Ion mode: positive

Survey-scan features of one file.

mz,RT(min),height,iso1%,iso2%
493.317,15.38,3.8e1,-,-
843.460,15.39,1.2e2,-,-
836.541,15.39,1.1e2,58,-
425.712,15.39,7.7e1,-,-
697.383,15.39,7.6e1,-,-
851.448,15.39,6.9e1,-,-
689.411,15.39,5.0e1,-,-
565.417,15.39,4.5e1,-,-
980.615,15.39,4.1e1,-,-
734.434,15.39,3.7e1,-,-
499.336,15.39,3.7e1,-,-
673.418,15.40,4.0e1,-,-
851.433,15.41,4.9e1,-,-
850.567,15.41,4.8e1,-,-
731.433,15.41,4.6e1,-,-
673.429,15.41,4.4e1,-,-
184.988,15.41,4.1e1,-,-
633.434,15.41,3.9e1,-,-
619.351,15.41,3.8e1,-,-
797.507,15.42,8.5e1,-,-
626.451,15.42,6.4e1,-,-
643.463,15.42,6.3e1,-,-
539.371,15.42,3.7e1,-,-
791.447,15.42,1.4e2,-,-
741.480,15.42,7.6e1,-,-
244.191,15.43,5.4e1,-,-
861.541,15.44,1.2e2,-,-
740.501,15.44,8.3e1,-,-
226.180,15.44,4.8e1,-,-
282.274,15.44,4.5e1,-,-
699.399,15.44,4.1e1,-,-
102.079,15.44,3.9e1,-,-
228.195,15.45,8.3e1,-,-
759.443,15.45,8.0e1,-,-
515.338,15.45,6.7e1,47,-
766.477,15.45,5.5e1,-,-
672.421,15.46,9.5e1,-,-
543.405,15.46,7.9e1,33,-
706.417,15.46,4.7e1,-,-
792.521,15.47,1.3e2,-,-
746.452,15.47,1.2e2,-,-
711.363,15.47,1.1e2,-,-
713.438,15.47,6.2e1,-,-
986.575,15.47,6.0e1,-,-
417.331,15.47,5.1e1,-,-
483.258,15.47,4.9e1,-,-
703.440,15.47,4.0e1,-,-
717.398,15.47,1.5e2,-,-
763.468,15.47,7.6e1,-,-
736.490,15.47,4.9e1,-,-
758.428,15.48,1.0e2,-,-
798.537,15.48,8.4e1,-,-
737.456,15.48,5.7e1,-,-
777.428,15.48,4.8e1,-,-
623.275,15.49,8.3e1,-,-
1071.645,15.49,7.7e1,66,-
756.564,15.49,3.6e1,-,-
707.449,15.50,7.6e1,-,-
742.500,15.50,4.9e1,-,-
1066.691,15.50,3.9e1,-,-
702.447,15.51,4.6e1,-,-
747.458,15.52,7.3e1,-,-
777.445,15.52,5.4e1,-,-
769.554,15.53,1.1e2,-,-
685.281,15.53,8.1e1,-,-
489.343,15.53,3.6e1,-,-
821.500,15.53,8.2e1,-,-
674.443,15.53,5.8e1,-,-
987.587,15.53,4.0e1,-,-
967.559,15.53,3.8e1,-,-
333.204,15.53,3.5e1,-,-
665.410,15.54,9.9e1,48,-
729.449,15.54,7.2e1,-,-
791.478,15.54,6.2e1,-,-
436.292,15.54,5.3e1,-,-
981.616,15.54,4.9e1,-,-
692.422,15.54,4.0e1,-,-
595.466,15.55,7.2e1,-,-
291.193,15.55,6.1e1,-,-
975.575,15.55,5.5e1,-,-
221.155,15.55,5.5e1,-,-
607.289,15.55,4.7e1,-,-
764.485,15.55,4.4e1,-,-
951.565,15.55,3.9e1,-,-
267.157,15.55,3.6e1,-,-
962.605,15.55,3.5e1,-,-
691.413,15.55,3.5e1,-,-
451.286,15.56,1.1e2,46,-
399.251,15.56,8.3e1,33,-
316.199,15.56,8.2e1,-,-
590.485,15.56,6.9e1,-,-
722.478,15.56,6.3e1,-,-
689.414,15.56,4.8e1,-,-
434.278,15.56,4.8e1,-,-
648.403,15.56,3.4e1,-,-
832.478,15.57,1.4e2,-,-
634.429,15.57,1.2e2,-,-
781.516,15.57,7.3e1,-,-
381.246,15.57,6.0e1,-,-
681.409,15.57,4.4e1,-,-
754.506,15.57,4.4e1,-,-
497.296,15.57,4.1e1,-,-
435.288,15.58,1.4e2,-,-
780.536,15.58,1.1e2,-,-
613.447,15.58,1.1e2,-,-
653.266,15.58,9.9e1,-,-
587.452,15.58,8.0e1,-,-
467.279,15.58,7.2e1,-,-
674.435,15.58,7.0e1,-,-
595.473,15.58,6.0e1,-,-
673.426,15.58,5.9e1,-,-
343.227,15.58,5.8e1,-,-
697.395,15.58,5.6e1,-,-
315.194,15.58,5.1e1,-,-
382.251,15.58,3.9e1,-,-
647.392,15.58,3.8e1,-,-
695.413,15.58,3.5e1,-,-
632.407,15.58,9.8e1,-,-
833.468,15.58,7.6e1,-,-
381.241,15.58,6.1e1,-,-
452.291,15.58,5.2e1,-,-
415.251,15.58,4.4e1,-,-
784.488,15.59,1.4e2,-,-
763.495,15.59,9.0e1,58,-
582.431,15.59,7.6e1,-,-
643.454,15.59,7.3e1,-,-
813.535,15.59,7.2e1,-,-
722.464,15.59,7.1e1,-,-
738.471,15.59,6.9e1,-,-
808.564,15.59,6.4e1,-,-
335.260,15.59,5.9e1,-,-
597.481,15.59,5.9e1,-,-
830.506,15.59,5.4e1,-,-
635.426,15.59,4.8e1,-,-
663.402,15.59,4.6e1,-,-
845.494,15.59,4.6e1,-,-
776.494,15.59,4.4e1,-,-
237.149,15.59,3.5e1,-,-
802.484,15.60,1.3e2,-,-
818.499,15.60,1.0e2,-,-
838.573,15.60,9.4e1,-,-
625.447,15.60,9.2e1,42,-
639.282,15.60,6.5e1,-,-
759.418,15.60,5.2e1,-,-
229.141,15.60,4.2e1,-,-
809.556,15.60,3.6e1,-,-
743.390,15.61,8.5e1,-,-
750.437,15.61,6.4e1,-,-
767.462,15.61,5.7e1,-,-
715.462,15.61,5.4e1,-,-
383.330,15.61,4.7e1,-,-
883.465,15.61,4.1e1,-,-
961.587,15.61,3.8e1,-,-
603.449,15.61,3.5e1,-,-
643.464,15.62,8.7e1,56,-
726.453,15.62,7.1e1,-,-
531.392,15.62,5.4e1,-,-
338.339,15.62,4.8e1,-,-
692.412,15.62,4.6e1,-,-
848.522,15.62,4.6e1,-,-
850.551,15.62,4.3e1,-,-
836.542,15.63,5.8e1,74,-
844.490,15.63,5.5e1,-,-
981.627,15.63,5.0e1,-,-
753.481,15.63,4.8e1,-,-
337.269,15.63,4.6e1,-,-
433.294,15.63,3.9e1,-,-
980.609,15.64,9.4e1,-,-
755.437,15.64,5.3e1,-,-
734.429,15.64,5.1e1,-,-
657.284,15.64,4.1e1,-,-
757.433,15.64,3.7e1,-,-
723.350,15.64,1.1e2,-,-
847.514,15.64,9.5e1,-,-
807.504,15.64,5.9e1,-,-
517.381,15.64,4.0e1,-,-
731.443,15.65,1.0e2,-,-
735.407,15.65,8.6e1,-,-
726.469,15.65,8.4e1,-,-
707.451,15.65,6.3e1,-,-
777.446,15.65,6.0e1,-,-
963.604,15.65,4.8e1,-,-
1001.547,15.65,4.1e1,60,-
643.268,15.65,3.5e1,-,-
735.393,15.66,8.5e1,-,-
714.476,15.66,7.0e1,-,-
842.568,15.66,6.8e1,-,-
531.400,15.66,6.4e1,-,-
740.524,15.66,5.5e1,-,-
701.288,15.66,4.0e1,-,-
699.399,15.66,3.7e1,-,-
729.433,15.67,1.1e2,-,-
847.523,15.67,1.0e2,53,-
503.373,15.67,9.9e1,42,-
826.554,15.67,7.7e1,-,-
717.425,15.67,7.6e1,-,-
964.625,15.67,7.3e1,49,-
725.421,15.67,7.2e1,-,-
695.371,15.67,6.5e1,-,-
714.468,15.67,6.1e1,-,-
383.337,15.67,5.2e1,-,-
673.291,15.67,5.0e1,-,-
690.416,15.67,4.7e1,-,-
694.417,15.67,4.6e1,-,-
335.255,15.67,4.0e1,-,-
814.508,15.67,3.9e1,-,-
138.980,15.67,3.8e1,-,-
821.500,15.68,1.1e2,-,-
585.450,15.68,1.0e2,41,-
727.431,15.68,9.1e1,-,-
733.444,15.68,9.1e1,-,-
752.482,15.68,6.1e1,-,-
762.497,15.68,5.6e1,-,-
969.581,15.69,1.2e2,-,-
730.442,15.69,1.0e2,-,-
691.276,15.69,7.2e1,-,-
732.441,15.69,6.4e1,-,-
734.438,15.69,4.8e1,-,-
703.306,15.69,4.2e1,-,-
262.253,15.69,3.7e1,-,-
491.370,15.69,5.2e1,-,-
686.284,15.69,3.8e1,-,-
993.581,15.70,1.5e2,-,-
988.623,15.70,9.7e1,-,-
640.286,15.70,5.5e1,-,-
995.587,15.70,4.8e1,-,-
675.458,15.70,4.4e1,-,-
144.983,15.71,6.1e1,-,-
636.258,15.72,5.2e1,-,-
991.568,15.72,3.6e1,-,-
795.568,15.73,1.5e2,-,-
994.588,15.73,8.3e1,-,-
831.526,15.73,6.1e1,-,-
653.267,15.73,6.0e1,-,-
989.625,15.73,6.0e1,49,-
687.260,15.73,4.2e1,-,-
783.562,15.74,1.4e2,-,-
659.247,15.74,1.1e2,-,-
282.278,15.74,5.1e1,-,-
971.604,15.74,4.5e1,-,-
633.426,15.74,4.4e1,-,-
963.608,15.74,4.3e1,-,-
659.260,15.75,8.1e1,-,-
607.297,15.75,8.0e1,-,-
975.568,15.75,6.7e1,48,-
977.586,15.75,4.7e1,-,-
810.550,15.75,6.8e1,-,-
651.289,15.75,5.9e1,61,-
758.563,15.75,5.8e1,-,-
631.411,15.75,4.3e1,-,-
643.262,15.75,4.1e1,-,-
747.498,15.76,1.2e2,-,-
828.487,15.76,1.2e2,-,-
788.516,15.77,1.3e2,-,-
705.406,15.77,8.2e1,-,-
578.270,15.77,6.1e1,-,-
762.483,15.77,4.5e1,-,-
807.538,15.78,1.4e2,-,-
583.423,15.78,1.1e2,-,-
834.552,15.78,9.5e1,-,-
704.419,15.78,3.4e1,-,-
791.515,15.79,7.3e1,-,-
810.525,15.79,6.0e1,-,-
889.578,15.79,5.1e1,-,-
631.404,15.79,4.6e1,-,-
688.426,15.79,4.5e1,-,-
814.505,15.80,1.2e2,-,-
739.385,15.80,8.4e1,-,-
577.283,15.80,3.9e1,-,-
423.214,15.80,3.7e1,-,-
869.585,15.80,6.4e1,-,-
766.503,15.80,5.4e1,-,-
740.507,15.80,5.1e1,-,-
423.208,15.80,4.2e1,-,-
349.238,15.80,3.7e1,-,-
907.593,15.81,1.4e2,68,-
649.399,15.81,1.3e2,-,-
583.413,15.81,1.2e2,-,-
820.464,15.81,1.1e2,-,-
755.489,15.81,1.1e2,-,-
793.467,15.81,8.9e1,-,-
727.449,15.81,8.0e1,-,-
891.598,15.81,6.9e1,-,-
964.621,15.81,6.7e1,-,-
489.360,15.81,6.0e1,37,-
515.370,15.81,5.8e1,-,-
773.367,15.81,5.3e1,-,-
655.423,15.81,5.3e1,-,-
734.426,15.81,4.9e1,-,-
545.386,15.81,3.7e1,-,-
978.591,15.81,3.5e1,-,-
383.256,15.81,3.5e1,-,-
792.486,15.82,1.4e2,-,-
674.440,15.82,1.4e2,39,-
790.511,15.82,1.3e2,52,-
915.433,15.82,1.2e2,50,-
335.258,15.82,1.1e2,-,-
569.418,15.82,7.8e1,-,-
489.353,15.82,7.2e1,-,-
726.438,15.82,6.9e1,-,-
870.557,15.82,5.6e1,-,-
571.408,15.82,5.3e1,-,-
651.431,15.82,5.0e1,-,-
647.386,15.82,4.7e1,-,-
741.392,15.82,4.5e1,-,-
875.524,15.82,4.3e1,-,-
687.426,15.82,3.8e1,-,-
718.439,15.83,1.3e2,62,-
837.473,15.83,1.3e2,-,-
850.565,15.83,1.1e2,61,-
754.491,15.83,1.0e2,-,-
913.424,15.83,9.7e1,61,-
779.410,15.83,8.7e1,-,-
817.495,15.83,8.6e1,-,-
547.401,15.83,8.6e1,-,-
725.419,15.83,8.5e1,-,-
503.342,15.83,8.1e1,-,-
463.309,15.83,4.5e1,-,-
738.506,15.84,1.2e2,-,-
868.574,15.84,1.0e2,-,-
559.401,15.84,8.3e1,35,-
607.306,15.84,7.8e1,-,-
970.594,15.84,7.6e1,-,-
569.428,15.84,7.6e1,-,-
761.426,15.84,6.8e1,-,-
600.414,15.84,6.1e1,-,-
892.603,15.84,4.6e1,-,-
872.539,15.84,3.9e1,-,-
229.139,15.84,3.5e1,-,-
720.449,15.85,7.4e1,-,-
311.236,15.85,5.6e1,-,-
543.389,15.85,5.2e1,-,-
616.416,15.85,4.8e1,-,-
861.518,15.85,4.6e1,-,-
722.458,15.85,4.0e1,-,-
701.451,15.85,3.6e1,-,-
801.472,15.86,1.3e2,-,-
554.517,15.86,7.2e1,-,-
643.456,15.86,6.7e1,-,-
626.456,15.86,4.9e1,-,-
563.463,15.86,4.9e1,-,-
967.573,15.86,4.3e1,-,-
823.534,15.86,1.2e2,-,-
843.478,15.87,1.0e2,-,-
738.535,15.87,1.0e2,-,-
717.394,15.87,4.9e1,-,-
690.465,15.88,8.2e1,-,-
531.384,15.88,7.6e1,-,-
742.542,15.88,6.3e1,-,-
962.615,15.88,4.8e1,-,-
905.551,15.89,6.3e1,-,-
871.514,15.89,5.9e1,-,-
863.550,15.89,4.0e1,83,-
955.580,15.89,3.4e1,-,-
800.541,15.90,5.9e1,-,-
563.471,15.90,3.9e1,-,-
970.586,15.90,3.9e1,-,-
550.631,15.90,3.6e1,-,-
805.514,15.91,1.3e2,-,-
758.570,15.91,9.6e1,-,-
731.479,15.91,5.8e1,-,-
603.449,15.91,5.0e1,-,-
912.544,15.91,4.7e1,-,-
647.398,15.91,3.7e1,-,-
788.496,15.91,1.2e2,-,-
730.498,15.91,9.9e1,-,-
717.561,15.91,5.9e1,-,-
507.396,15.91,4.8e1,-,-
975.560,15.91,4.4e1,-,-
742.552,15.91,4.3e1,-,-
489.349,15.91,4.1e1,-,-
545.389,15.91,4.1e1,-,-
586.443,15.91,3.9e1,-,-
692.442,15.91,3.8e1,-,-
653.269,15.92,1.1e2,48,-
585.432,15.92,9.3e1,-,-
741.410,15.92,7.7e1,-,-
685.250,15.92,7.3e1,-,-
505.355,15.92,6.5e1,-,-
865.481,15.92,5.7e1,-,-
689.433,15.92,5.6e1,-,-
899.435,15.92,5.3e1,-,-
635.250,15.92,4.8e1,-,-
975.578,15.92,4.3e1,-,-
702.450,15.92,3.8e1,-,-
687.263,15.92,3.7e1,-,-
674.429,15.92,3.6e1,-,-
836.591,15.93,1.1e2,45,-
636.264,15.93,9.6e1,-,-
821.475,15.93,7.4e1,-,-
567.403,15.93,6.0e1,-,-
503.357,15.93,3.7e1,-,-
747.457,15.94,1.4e2,-,-
671.273,15.94,6.8e1,-,-
574.492,15.94,5.0e1,-,-
352.324,15.94,4.8e1,-,-
897.433,15.94,4.8e1,-,-
229.142,15.94,4.4e1,-,-
905.518,15.94,3.8e1,-,-
635.260,15.94,3.4e1,-,-
